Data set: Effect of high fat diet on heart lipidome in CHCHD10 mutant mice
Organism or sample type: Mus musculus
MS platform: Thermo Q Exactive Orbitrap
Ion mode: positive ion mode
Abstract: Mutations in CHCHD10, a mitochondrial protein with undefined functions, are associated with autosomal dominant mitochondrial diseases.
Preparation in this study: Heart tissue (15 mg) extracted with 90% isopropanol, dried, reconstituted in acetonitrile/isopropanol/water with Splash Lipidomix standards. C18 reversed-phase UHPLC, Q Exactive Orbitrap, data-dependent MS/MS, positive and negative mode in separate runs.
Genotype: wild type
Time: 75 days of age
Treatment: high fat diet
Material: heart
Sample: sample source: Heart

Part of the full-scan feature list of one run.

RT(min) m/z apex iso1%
20.50 667.6704 1.3e6 57
20.50 653.6549 1.2e6 47
20.50 550.6280 8.3e5 43
20.50 530.5296 8.1e5 37
20.50 652.5863 7.2e5 44
20.50 624.6034 6.0e5 44
20.50 639.6380 3.6e5 -
20.51 593.5136 2.4e6 35
20.51 609.5926 2.5e5 -
20.51 695.5603 2.3e5 -
20.53 822.6009 1.2e6 45
20.53 263.2367 5.1e5 -
20.53 670.5593 3.1e5 -
20.55 664.5883 2.4e6 52
20.55 709.4978 6.0e5 54
20.55 962.7873 5.4e5 67
20.55 692.6177 5.4e5 48
20.55 699.4709 3.7e5 -
20.55 536.1652 3.5e5 -
20.55 953.7408 2.6e5 -
20.55 282.2788 2.2e5 -
20.57 826.6634 2.6e6 61
20.57 718.6103 2.2e6 47
20.57 678.6030 1.9e6 49
20.57 726.4892 1.3e6 38
20.57 700.4733 5.9e5 48
20.57 778.6536 3.4e5 -
20.57 646.5241 3.2e5 -
20.57 706.6333 2.9e5 -
20.57 779.6577 2.9e5 -
20.57 703.4811 2.6e5 -
20.57 369.3512 2.4e5 -
20.57 994.7152 2.2e5 -
20.59 808.6579 5.0e5 -
20.59 1180.0907 4.6e5 63
20.59 720.6497 3.3e5 -
20.59 641.5557 2.8e5 -
20.59 972.7349 2.6e5 -
20.61 693.6859 5.5e5 50
20.61 850.5690 4.9e5 -
20.61 679.6716 4.2e5 -
20.61 948.7841 4.0e5 61
20.61 600.5703 3.0e5 -
20.61 925.7104 2.8e5 80
20.61 650.6188 2.6e5 -
20.63 624.2360 3.4e6 51
20.63 665.5112 2.8e6 46
20.63 828.5865 2.8e6 53
20.63 630.5223 9.2e5 39
20.63 744.6251 6.9e5 60
20.63 920.7530 6.0e5 -
20.63 618.5817 3.8e5 -
20.63 809.6154 3.7e5 -
20.63 947.7713 3.6e5 -
20.63 736.6089 2.3e5 -
20.65 691.5267 3.6e6 53
20.65 726.5407 1.0e6 36
20.65 946.7185 6.8e5 63
20.65 923.6073 4.9e5 65
20.65 849.6551 4.4e5 -
20.65 728.6017 3.6e5 -
20.65 850.6035 3.0e5 -
20.67 800.6501 4.2e6 54
20.67 707.5012 1.2e6 60
20.67 818.5466 1.0e6 46
20.67 714.5868 8.6e5 55
20.67 968.6997 8.0e5 66
20.67 822.6346 4.3e5 72
20.67 627.5354 3.8e5 -
20.67 626.5863 3.0e5 -
20.67 740.6042 2.7e5 -
20.67 365.3047 2.7e5 -
20.69 892.6785 1.6e6 58
20.69 644.5965 4.2e5 46
20.69 874.7004 3.8e5 -
20.69 844.5599 3.3e5 -
20.69 814.5391 2.6e5 -
20.69 600.5204 2.2e5 -
20.71 854.6030 1.2e6 65
20.71 920.6415 1.2e6 46
20.71 828.6904 1.0e6 58
20.71 388.3418 6.5e5 -
20.71 1022.7492 6.1e5 -
20.71 744.2066 4.3e5 -
20.73 812.6130 4.0e6 78
20.73 746.6046 1.2e6 48
20.73 903.6538 6.2e5 66
20.73 776.6720 4.5e5 -
20.73 640.5733 2.7e5 -
20.75 876.6831 1.2e6 81
20.75 738.6012 1.1e6 50
20.75 391.2839 8.6e5 -
20.75 872.6348 4.1e5 -
20.75 684.5768 3.8e5 -
20.75 897.6350 2.5e5 -
20.77 819.6936 3.3e6 48
20.77 866.6611 3.1e6 54
20.77 645.5439 1.1e6 46
20.77 823.6588 3.4e5 -
20.77 363.2890 2.9e5 -
